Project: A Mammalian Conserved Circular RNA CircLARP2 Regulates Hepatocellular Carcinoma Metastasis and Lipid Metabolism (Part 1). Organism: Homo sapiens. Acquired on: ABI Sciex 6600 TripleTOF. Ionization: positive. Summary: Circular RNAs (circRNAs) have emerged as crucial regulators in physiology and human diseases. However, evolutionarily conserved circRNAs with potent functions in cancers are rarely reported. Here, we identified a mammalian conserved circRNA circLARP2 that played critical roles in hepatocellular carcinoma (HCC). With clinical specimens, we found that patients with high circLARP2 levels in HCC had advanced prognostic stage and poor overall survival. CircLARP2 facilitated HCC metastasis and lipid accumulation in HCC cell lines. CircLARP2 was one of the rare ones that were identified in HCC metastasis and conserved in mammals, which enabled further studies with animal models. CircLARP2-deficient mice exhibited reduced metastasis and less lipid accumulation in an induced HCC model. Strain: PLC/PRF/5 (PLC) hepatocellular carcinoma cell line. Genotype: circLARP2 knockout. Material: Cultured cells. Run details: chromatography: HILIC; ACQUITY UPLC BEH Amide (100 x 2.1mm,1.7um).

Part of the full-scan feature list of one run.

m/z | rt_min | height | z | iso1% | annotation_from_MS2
148.042 | 5.91 | 3.3e4 | 1 | 7 | C5H10NO2S+
365.103 | 5.94 | 2.2e4 | 1 | 14 |
217.128 | 5.95 | 1.5e5 | 1 | 11 |
229.153 | 5.95 | 3.2e4 | 1 | 13 |
1049.074 | 5.95 | 2.0e4 | 1 | 20 |
406.130 | 5.99 | 3.5e5 | 1 | 13 |
422.105 | 5.99 | 1.7e5 | 1 | 13 |
87.044 | 5.99 | 3.0e4 | - | - | C4H7O2+
104.070 | 5.99 | 2.9e4 | 1 | 5 |
241.154 | 6.04 | 8.4e4 | 1 | 13 | C12H21N2O3+
261.143 | 6.04 | 2.8e4 | 1 | 11 |
231.170 | 6.06 | 6.2e4 | 1 | 21 |
146.116 | 6.09 | 1.5e6 | 1 | 6 |
406.129 | 6.16 | 6.3e4 | - | - |
422.103 | 6.16 | 4.0e4 | - | - |
483.106 | 6.16 | 2.3e4 | 1 | 17 |
279.098 | 6.17 | 5.4e4 | - | - |
285.154 | 6.17 | 5.0e4 | 1 | 15 |
170.091 | 6.17 | 3.6e4 | - | - |
467.133 | 6.17 | 2.6e4 | 1 | 15 |
171.087 | 6.17 | 2.5e4 | - | - |
296.066 | 6.18 | 2.6e5 | - | - | C8H20NO6P [M+K]+
279.101 | 6.18 | 5.2e4 | - | - |
160.132 | 6.21 | 2.0e5 | 1 | 10 |
361.208 | 6.22 | 4.8e4 | - | - |
537.193 | 6.23 | 8.1e5 | - | - | C16H40N2NaO12P2+
258.109 | 6.24 | 8.3e6 | 1 | 7 |
515.211 | 6.24 | 1.1e6 | 1 | 15 | C16H41N2O12P2+
794.295 | 6.24 | 5.4e5 | 1 | 25 |
104.106 | 6.24 | 1.9e5 | 1 | 7 |
343.196 | 6.24 | 6.5e4 | 1 | 19 |
1051.394 | 6.24 | 4.7e4 | 1 | 52 |
772.311 | 6.24 | 4.2e4 | 1 | 29 |
665.743 | 6.24 | 3.0e4 | 2 | 42 |
86.096 | 6.24 | 2.4e4 | - | - |
184.075 | 6.24 | 2.0e4 | - | - |
257.312 | 6.25 | 3.7e4 | - | - |
539.195 | 6.25 | 3.3e4 | - | - |
810.265 | 6.25 | 3.0e4 | 1 | 34 |
553.165 | 6.28 | 9.3e4 | 1 | 22 | C16H40KN2O12P2+
538.195 | 6.29 | 2.0e5 | - | - |
291.119 | 6.29 | 4.1e4 | 1 | 14 | C11H19N2O7+
284.106 | 6.29 | 2.0e4 | 1 | 10 |
249.052 | 6.31 | 6.6e4 | 1 | 12 | C8H13N2O5S+
271.034 | 6.31 | 1.9e4 | - | - | C8H12N2NaO5S+
311.123 | 6.32 | 4.0e4 | 1 | 19 | C14H19N2O6+
296.064 | 6.33 | 3.4e5 | 1 | 9 | C8H20NO6P [M+K]+
311.120 | 6.33 | 3.1e4 | 1 | 25 | C14H19N2O6+
467.135 | 6.33 | 2.3e4 | 1 | 24 |
280.092 | 6.34 | 1.4e6 | 1 | 7 |
221.016 | 6.34 | 3.4e4 | 1 | 9 |
285.155 | 6.34 | 2.6e4 | 1 | 18 |
247.128 | 6.36 | 3.4e4 | - | - |
221.019 | 6.36 | 3.2e4 | 1 | 9 |
467.131 | 6.36 | 3.2e4 | 1 | 18 |
203.052 | 6.38 | 2.6e5 | 1 | 6 |
198.084 | 6.38 | 2.8e4 | - | - |
178.057 | 6.40 | 6.8e4 | 1 | 7 |
517.127 | 6.40 | 4.5e4 | 1 | 15 |
170.091 | 6.41 | 9.1e4 | 1 | 8 |
260.025 | 6.41 | 2.7e4 | 1 | 7 |
238.044 | 6.43 | 1.4e5 | 1 | 6 |
734.102 | 6.43 | 8.0e4 | 1 | 17 |
971.137 | 6.43 | 6.4e4 | 1 | 22 |
497.061 | 6.43 | 4.5e4 | 1 | 11 |
124.086 | 6.43 | 2.8e4 | - | - |
987.110 | 6.43 | 2.8e4 | 1 | 24 |
750.073 | 6.43 | 2.5e4 | 1 | 18 |
254.018 | 6.43 | 2.4e4 | - | - |
195.001 | 6.43 | 2.4e4 | - | - |
216.062 | 6.44 | 1.3e5 | 1 | 6 |
198.052 | 6.44 | 3.6e4 | - | - |
341.143 | 6.45 | 2.2e4 | 1 | 18 |
405.207 | 6.45 | 2.0e4 | 1 | 24 |
365.104 | 6.50 | 5.1e4 | 1 | 14 |
381.077 | 6.50 | 2.5e4 | 1 | 14 |
636.082 | 6.51 | 7.0e4 | 1 | 18 |
361.182 | 6.54 | 5.0e4 | 1 | 12 |
212.052 | 6.60 | 3.0e4 | 1 | 9 |
190.069 | 6.60 | 2.0e4 | 1 | 9 | N-acetyl-dl-glutamic acid, C7H11NO5 [M+H]+
156.075 | 6.67 | 7.3e5 | 1 | 6 | histidine, C6H9N3O2 [M+H]+
110.070 | 6.67 | 4.2e5 | 1 | 5 | C5H8N3+
83.059 | 6.67 | 2.3e4 | - | - |
148.059 | 6.68 | 4.5e5 | 1 | 5 |
130.049 | 6.68 | 2.9e5 | 1 | 6 |
84.043 | 6.68 | 1.8e5 | 1 | 4 |
102.053 | 6.68 | 5.8e4 | 1 | 5 |
198.036 | 6.70 | 3.1e4 | 1 | 9 |
134.044 | 6.71 | 2.6e4 | - | - |
255.057 | 6.71 | 2.4e4 | 1 | 9 |
409.134 | 6.76 | 4.4e4 | 1 | 14 |
425.107 | 6.76 | 3.1e4 | 1 | 14 | C13H27KN2O9P+
666.130 | 6.84 | 7.6e4 | 1 | 25 |
688.112 | 6.84 | 2.3e4 | 1 | 29 |
333.568 | 6.84 | 2.0e4 | 2 | 29 |
219.097 | 6.88 | 7.1e4 | 1 | 10 | Gamma-Glutamylalanine, C8H14N2O5 [M+H]+
162.074 | 6.88 | 2.0e4 | 1 | 9 |
229.117 | 6.88 | 2.0e4 | 1 | 14 |
227.113 | 6.92 | 2.5e4 | 1 | 12 |
355.072 | 6.93 | 6.9e4 | 1 | 13 |
377.055 | 6.93 | 2.8e4 | - | - | C10H18N4NaO6S2+
568.183 | 7.02 | 1.5e5 | 1 | 17 |
584.156 | 7.02 | 3.7e4 | 1 | 20 |
569.186 | 7.02 | 3.1e4 | 1 | 20 |
249.107 | 7.03 | 5.6e4 | 1 | 11 |
205.082 | 7.10 | 7.5e4 | 1 | 8 | Glutamylglycine, C7H12N2O5 [M+H]+
245.112 | 7.12 | 2.0e5 | 1 | 9 |
584.155 | 7.15 | 2.2e4 | 1 | 20 |
231.096 | 7.22 | 4.8e4 | 1 | 9 |
345.105 | 7.27 | 2.4e4 | - | - |
664.115 | 7.29 | 8.7e5 | 1 | 20 |
332.561 | 7.29 | 1.3e5 | 2 | 25 |
542.066 | 7.30 | 2.5e5 | 1 | 16 |
524.056 | 7.30 | 1.5e5 | 1 | 15 |
123.054 | 7.30 | 7.8e4 | 1 | 6 |
428.033 | 7.30 | 3.5e4 | 1 | 13 | C10H16N5O10P2+
564.046 | 7.30 | 2.6e4 | 1 | 16 |
298.050 | 7.30 | 2.5e4 | 1 | 12 |
262.101 | 7.31 | 3.0e4 | 1 | 16 |
335.073 | 7.34 | 2.6e5 | 1 | 7 | C9H20O11P+
168.064 | 7.34 | 1.2e5 | 1 | 8 | C8H10NO3+
405.008 | 7.34 | 4.6e4 | 1 | 11 |
204.086 | 7.36 | 4.1e5 | 1 | 9 |
608.088 | 7.36 | 3.5e5 | 1 | 15 |
186.075 | 7.36 | 3.2e5 | 1 | 8 |
407.165 | 7.36 | 2.9e5 | 1 | 16 |
138.054 | 7.36 | 2.8e5 | 1 | 7 |
426.990 | 7.36 | 4.5e4 | 1 | 9 |
630.069 | 7.36 | 3.3e4 | 1 | 19 |
96.044 | 7.36 | 2.4e4 | 1 | 5 |
371.143 | 7.36 | 2.4e4 | 1 | 18 |
144.065 | 7.37 | 1.3e5 | 1 | 6 |
126.054 | 7.37 | 3.5e4 | 1 | 7 |
489.112 | 7.42 | 4.9e4 | 1 | 13 |
156.076 | 7.43 | 1.3e5 | - | - |
490.223 | 7.43 | 4.1e4 | 1 | 25 |
343.231 | 7.43 | 2.2e4 | 1 | 18 |
324.058 | 7.51 | 7.1e4 | - | - |
346.039 | 7.51 | 3.1e4 | - | - |
484.114 | 7.51 | 2.6e4 | 1 | 21 |
729.397 | 7.51 | 2.1e4 | 3 | 101 |
615.153 | 7.51 | 2.0e4 | - | - |
499.114 | 7.52 | 2.0e4 | 1 | 21 |
348.070 | 7.53 | 4.5e5 | 1 | 9 |
405.007 | 7.56 | 1.9e5 | 1 | 11 |
422.033 | 7.56 | 3.4e4 | - | - |
426.988 | 7.56 | 2.4e4 | 1 | 13 |
584.086 | 7.57 | 4.1e4 | 1 | 19 | Uridine diphosphate glucose, C15H24N2O17P2 [M+NH4]+
247.093 | 7.57 | 2.9e4 | 1 | 13 |
616.042 | 7.57 | 2.2e4 | 1 | 23 |
212.042 | 7.58 | 1.8e6 | 1 | 4 |
423.078 | 7.58 | 5.7e5 | 1 | 11 | C8H21N6O10P2+
114.065 | 7.58 | 7.6e4 | 1 | 10 |
194.031 | 7.58 | 5.4e4 | - | - |
195.015 | 7.58 | 2.2e4 | - | - | C4H8N2O5P+
132.076 | 7.59 | 1.4e5 | 1 | 6 |
277.138 | 7.60 | 6.9e4 | 1 | 22 |
559.101 | 7.60 | 2.3e4 | 1 | 22 |
216.013 | 7.61 | 2.7e4 | - | - |
180.087 | 7.61 | 2.0e4 | 1 | 11 |
234.086 | 7.66 | 8.4e4 | 1 | 13 | C11H12N3O3+
123.055 | 7.66 | 3.1e4 | 1 | 7 |
444.029 | 7.72 | 2.3e4 | - | - |
284.052 | 7.74 | 3.0e4 | 1 | 9 |
156.075 | 7.78 | 8.7e4 | - | - |
110.070 | 7.78 | 5.3e4 | - | - | C5H8N3+
203.149 | 7.79 | 4.5e4 | 1 | 8 |
259.092 | 7.82 | 2.8e4 | - | - |
277.104 | 7.85 | 1.8e5 | 1 | 10 |
428.035 | 7.85 | 6.8e4 | - | - |
245.076 | 7.86 | 8.6e4 | 1 | 9 |
263.086 | 7.86 | 4.3e4 | - | - |
484.115 | 7.89 | 3.3e5 | 1 | 14 |
292.981 | 7.89 | 2.1e5 | 1 | 5 |
310.007 | 7.89 | 1.0e5 | 1 | 6 |
334.124 | 7.89 | 1.0e5 | 1 | 14 |
176.994 | 7.89 | 9.0e4 | 1 | 5 |
314.963 | 7.89 | 3.6e4 | 1 | 5 |
331.035 | 7.89 | 3.1e4 | 1 | 11 |
730.234 | 7.89 | 2.8e4 | 1 | 29 |
584.954 | 7.89 | 2.6e4 | 1 | 14 |
422.034 | 7.95 | 2.5e4 | - | - |
426.092 | 7.99 | 2.4e4 | - | - |
426.088 | 8.00 | 2.3e4 | - | - |
170.057 | 8.04 | 1.3e5 | 1 | 5 |
405.008 | 8.04 | 1.2e5 | 1 | 9 |
246.181 | 8.05 | 1.3e5 | 1 | 10 | C11H24N3O3+
389.129 | 8.05 | 3.8e4 | 1 | 15 |
508.000 | 8.05 | 3.1e4 | 1 | 12 |
72.080 | 8.05 | 3.0e4 | 1 | 6 |
180.086 | 8.07 | 2.1e4 | 1 | 11 |
175.118 | 8.08 | 5.5e4 | 1 | 8 |
375.222 | 8.08 | 2.7e4 | 1 | 20 |
399.142 | 8.08 | 2.1e4 | 1 | 21 | S-adenosyl-L-methionine, C15H22N6O5S [M+H]+
404.023 | 8.08 | 2.0e4 | - | - |
421.110 | 8.08 | 2.0e4 | 1 | 19 |
427.093 | 8.09 | 4.6e4 | 1 | 16 |
337.897 | 8.11 | 2.9e4 | - | - |
243.142 | 8.12 | 1.1e5 | 2 | 26 |
357.247 | 8.12 | 3.1e4 | 1 | 19 |
